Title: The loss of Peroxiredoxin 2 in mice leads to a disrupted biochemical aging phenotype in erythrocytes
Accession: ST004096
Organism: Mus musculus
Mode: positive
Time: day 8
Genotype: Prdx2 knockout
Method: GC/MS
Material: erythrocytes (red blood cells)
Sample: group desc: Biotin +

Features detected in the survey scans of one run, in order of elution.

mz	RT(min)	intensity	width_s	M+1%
163.1	14.20	6.1e4	2	-
219.1	14.21	6.5e4	3	-
71.4	14.21	5.9e4	2	-
299.1	14.21	9.6e4	4	-
328.0	14.21	9.1e4	2	-
77.1	14.21	6.0e4	4	-
116.1	14.21	5.9e4	2	-
72.1	14.21	1.8e5	2	-
357.3	14.21	5.9e4	2	-
430.1	14.22	1.0e5	3	-
195.3	14.22	7.7e4	1	-
268.2	14.22	7.2e4	2	-
131.3	14.22	6.0e4	1	-
431.0	14.22	6.8e4	1	-
204.7	14.22	6.7e4	1	-
103.0	14.23	9.1e4	2	-
266.1	14.23	6.3e4	3	-
211.2	14.23	6.2e4	1	-
132.5	14.23	6.4e4	1	-
176.2	14.23	6.0e4	2	-
133.1	14.24	1.9e5	5	-
401.0	14.24	8.4e4	2	-
210.1	14.24	6.5e4	2	-
117.2	14.24	6.2e4	1	-
220.7	14.25	8.4e4	3	-
339.6	14.25	6.5e4	5	-
190.6	14.26	1.3e5	2	-
266.6	14.26	9.0e4	2	-
356.3	14.26	7.5e4	2	-
69.1	14.26	6.4e4	6	-
205.4	14.26	1.3e5	2	-
279.5	14.26	6.2e4	4	-
116.8	14.26	6.1e4	2	-
223.2	14.26	6.0e4	2	-
280.4	14.26	2.5e5	2	-
250.5	14.26	5.9e4	1	-
132.8	14.27	1.4e5	3	-
355.2	14.27	1.3e5	8	-
96.7	14.27	7.2e4	2	-
328.1	14.27	6.7e4	1	-
